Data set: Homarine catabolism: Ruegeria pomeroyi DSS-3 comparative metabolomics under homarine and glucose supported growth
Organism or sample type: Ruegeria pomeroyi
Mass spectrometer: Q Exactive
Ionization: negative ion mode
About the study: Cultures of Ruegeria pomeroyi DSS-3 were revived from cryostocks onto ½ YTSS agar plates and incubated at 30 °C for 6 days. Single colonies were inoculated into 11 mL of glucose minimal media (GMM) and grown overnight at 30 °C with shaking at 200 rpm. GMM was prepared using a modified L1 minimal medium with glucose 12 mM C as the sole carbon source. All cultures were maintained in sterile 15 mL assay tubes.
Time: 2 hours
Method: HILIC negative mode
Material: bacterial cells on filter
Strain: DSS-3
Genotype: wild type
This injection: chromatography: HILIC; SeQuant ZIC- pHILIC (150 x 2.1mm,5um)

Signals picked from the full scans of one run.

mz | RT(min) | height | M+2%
204.0886 | 19.33 | 3.8e4 | -
225.0889 | 19.33 | 3.6e4 | -
95.0601 | 19.33 | 3.3e4 | -
258.9210 | 19.40 | 6.9e4 | -
198.9537 | 19.41 | 9.2e4 | -
185.0824 | 19.41 | 3.9e4 | -
61.0087 | 19.43 | 5.6e4 | -
61.0165 | 19.44 | 2.8e5 | -
61.0022 | 19.44 | 8.5e4 | -
122.0348 | 19.46 | 2.5e5 | -
133.0508 | 19.46 | 1.5e5 | -
178.0614 | 19.46 | 5.1e4 | -
205.0725 | 19.46 | 4.7e4 | -
146.0543 | 19.46 | 4.5e4 | -
193.0724 | 19.46 | 4.4e4 | -
188.0570 | 19.46 | 4.2e4 | -
151.0503 | 19.46 | 4.0e4 | -
168.0769 | 19.46 | 3.3e4 | -
61.0171 | 19.48 | 1.7e5 | -
104.0241 | 19.48 | 3.4e4 | -
61.0084 | 19.52 | 4.3e4 | -
136.9389 | 19.54 | 3.6e4 | -
100.9448 | 19.54 | 3.4e4 | -
61.0043 | 19.57 | 6.2e4 | -
61.0007 | 19.59 | 2.2e5 | -
115.0501 | 19.59 | 3.7e4 | -
145.0972 | 19.62 | 3.3e4 | -
80.9639 | 19.64 | 3.6e5 | -
61.0169 | 19.65 | 1.8e5 | -
284.2677 | 19.68 | 3.4e4 | -
138.9865 | 19.70 | 3.7e4 | -
82.0285 | 19.72 | 2.9e5 | -
61.0165 | 19.72 | 2.0e5 | -
214.0811 | 19.72 | 8.0e4 | -
84.9894 | 19.72 | 3.5e4 | -
225.0889 | 19.72 | 3.3e4 | -
141.0004 | 19.75 | 5.4e4 | -
196.0622 | 19.75 | 3.8e4 | -
76.0027 | 19.75 | 3.4e4 | -
72.9918 | 19.75 | 3.3e4 | -
80.9639 | 19.76 | 3.8e5 | -
61.0049 | 19.78 | 7.6e4 | -
61.0086 | 19.78 | 6.4e4 | -
210.0780 | 19.80 | 4.2e4 | -
68.9944 | 19.80 | 3.7e4 | -
107.0367 | 19.81 | 3.6e4 | -
200.0935 | 19.83 | 3.5e4 | -
80.9639 | 19.86 | 3.3e5 | -
116.0242 | 19.89 | 6.4e4 | -
80.9639 | 19.94 | 3.6e5 | -
61.0085 | 19.94 | 6.1e4 | -
61.0163 | 19.96 | 1.2e5 | -
77.9683 | 19.99 | 3.5e4 | -
151.0615 | 20.00 | 6.2e4 | -
94.0034 | 20.00 | 5.7e4 | -
188.0570 | 20.00 | 3.3e4 | -
61.0167 | 20.02 | 1.8e5 | -
115.0137 | 20.04 | 4.7e4 | -
160.0619 | 20.04 | 4.6e4 | -
174.0777 | 20.04 | 3.9e4 | -
188.9537 | 20.04 | 3.9e4 | -
177.0410 | 20.04 | 3.3e4 | -
136.0505 | 20.05 | 3.8e5 | -
99.0551 | 20.05 | 3.8e4 | -
82.0285 | 20.07 | 3.8e5 | -
66.0085 | 20.07 | 2.0e5 | -
111.0188 | 20.07 | 1.2e5 | -
214.0813 | 20.07 | 6.1e4 | -
76.0027 | 20.07 | 5.5e4 | -
162.0775 | 20.07 | 4.0e4 | -
73.0156 | 20.08 | 3.6e4 | -
84.9894 | 20.08 | 3.3e4 | -
61.0139 | 20.10 | 9.4e4 | -
158.0350 | 20.11 | 3.7e4 | -
214.0801 | 20.15 | 7.2e4 | -
298.9136 | 20.16 | 3.4e4 | -
95.0601 | 20.16 | 3.4e4 | -
76.0027 | 20.18 | 3.9e4 | -
81.0445 | 20.19 | 3.8e5 | -
141.0294 | 20.19 | 4.4e4 | -
156.9955 | 20.19 | 3.3e4 | -
100.9448 | 20.23 | 3.4e4 | -
199.0619 | 20.24 | 4.4e4 | -
81.0445 | 20.26 | 4.1e5 | -
118.0399 | 20.26 | 2.5e5 | -
130.0399 | 20.26 | 2.3e5 | -
90.0085 | 20.26 | 1.2e5 | -
176.0457 | 20.26 | 4.2e4 | -
227.2704 | 20.26 | 4.1e4 | -
146.0543 | 20.26 | 3.6e4 | -
85.0394 | 20.26 | 3.6e4 | -
115.0056 | 20.27 | 3.4e4 | -
81.0445 | 20.37 | 4.0e5 | -
142.0400 | 20.37 | 3.9e4 | -
61.0357 | 20.39 | 8.5e4 | -
122.0348 | 20.40 | 3.1e5 | -
96.9684 | 20.40 | 1.6e5 | -
61.0087 | 20.40 | 6.4e4 | -
160.0620 | 20.40 | 4.3e4 | -
213.0876 | 20.40 | 3.5e4 | -
149.0347 | 20.40 | 3.4e4 | -
61.0164 | 20.45 | 2.3e5 | -
132.0192 | 20.45 | 3.5e4 | -
61.0173 | 20.46 | 1.8e5 | -
162.0301 | 20.46 | 4.4e4 | -
168.0770 | 20.46 | 4.2e4 | -
105.0446 | 20.48 | 2.7e5 | -
164.0651 | 20.48 | 3.7e4 | -
99.0187 | 20.50 | 1.5e5 | -
157.0112 | 20.50 | 5.2e4 | -
173.1036 | 20.54 | 1.9e5 | -
161.0823 | 20.54 | 5.3e4 | -
136.0505 | 20.56 | 3.1e5 | -
131.0815 | 20.56 | 5.2e4 | -
135.0189 | 20.56 | 4.6e4 | -
210.0780 | 20.56 | 4.1e4 | -
149.0540 | 20.56 | 3.9e4 | -
180.0771 | 20.57 | 4.3e4 | -
73.0156 | 20.57 | 3.9e4 | -
162.0775 | 20.57 | 3.9e4 | -
183.1119 | 20.59 | 3.4e5 | -
158.0715 | 20.59 | 3.5e4 | -
143.1067 | 20.61 | 1.1e5 | -
61.0359 | 20.61 | 6.7e4 | -
191.0932 | 20.61 | 4.5e4 | -
107.0367 | 20.61 | 3.9e4 | -
71.0125 | 20.61 | 3.8e4 | -
159.0302 | 20.61 | 3.4e4 | -
61.0037 | 20.62 | 4.8e4 | -
61.0256 | 20.64 | 3.9e4 | -
138.0923 | 20.65 | 6.9e4 | -
118.0078 | 20.67 | 3.3e4 | -
76.0027 | 20.69 | 4.7e4 | -
84.9894 | 20.69 | 4.1e4 | -
61.0267 | 20.69 | 3.5e4 | -
61.0084 | 20.70 | 4.9e4 | -
61.0034 | 20.72 | 4.8e4 | -
115.0137 | 20.72 | 3.8e4 | -
200.0572 | 20.72 | 3.5e4 | -
237.1243 | 20.81 | 3.7e4 | -
153.0296 | 20.81 | 3.4e4 | -
92.0241 | 20.83 | 3.5e5 | -
193.0724 | 20.83 | 5.6e4 | -
61.0079 | 20.83 | 4.2e4 | -
122.9664 | 20.84 | 3.5e4 | -
214.0805 | 20.86 | 7.1e4 | -
118.0399 | 20.88 | 2.2e5 | -
147.0302 | 20.88 | 6.1e4 | -
61.0267 | 20.88 | 5.3e4 | -
149.0347 | 20.88 | 4.0e4 | -
158.0350 | 20.88 | 3.9e4 | -
61.0165 | 20.91 | 2.9e5 | -
68.9945 | 20.91 | 4.6e4 | -
204.0886 | 20.92 | 3.9e4 | -
85.0394 | 20.94 | 5.4e4 | -
214.9332 | 20.96 | 3.4e4 | -
144.9744 | 20.96 | 3.3e4 | -
61.0088 | 20.99 | 4.8e4 | -
99.0075 | 21.00 | 3.2e4 | -
92.0241 | 21.04 | 2.9e5 | -
80.9639 | 21.07 | 4.1e5 | -
94.9918 | 21.07 | 2.7e5 | -
248.9731 | 21.07 | 3.8e4 | -
61.0044 | 21.08 | 6.1e4 | -
105.0446 | 21.11 | 2.1e5 | -
118.0078 | 21.11 | 3.7e4 | -
116.9584 | 21.11 | 3.6e4 | -
192.9717 | 21.11 | 3.3e4 | -
227.2679 | 21.13 | 3.9e4 | -
136.0505 | 21.15 | 4.0e5 | -
120.0555 | 21.15 | 2.9e5 | -
104.0241 | 21.15 | 5.0e4 | -
107.0367 | 21.15 | 4.2e4 | -
141.0295 | 21.15 | 4.2e4 | -
200.0935 | 21.15 | 3.9e4 | -
156.0405 | 21.15 | 3.4e4 | -
200.0572 | 21.15 | 3.4e4 | -
147.0301 | 21.15 | 3.3e4 | -
122.0348 | 21.16 | 3.5e5 | -
149.0458 | 21.16 | 1.5e5 | -
61.0015 | 21.16 | 8.4e4 | -
76.9867 | 21.16 | 6.6e4 | -
207.0881 | 21.16 | 4.8e4 | -
174.0777 | 21.16 | 4.5e4 | -
162.0776 | 21.16 | 4.2e4 | -
155.0453 | 21.16 | 3.3e4 | -
61.0174 | 21.18 | 1.1e5 | -
225.0889 | 21.18 | 4.8e4 | -
112.0028 | 21.18 | 3.8e4 | -
162.0299 | 21.18 | 3.5e4 | -
227.0572 | 21.19 | 4.5e4 | -
61.0166 | 21.21 | 1.9e5 | -
169.0511 | 21.26 | 3.8e4 | -
120.0191 | 21.29 | 8.4e4 | -
76.0027 | 21.29 | 4.9e4 | -
61.0134 | 21.30 | 6.6e4 | -
284.2676 | 21.30 | 5.0e4 | -
162.0300 | 21.30 | 3.5e4 | -
227.2708 | 21.30 | 3.5e4 | -
61.0038 | 21.32 | 4.6e4 | -
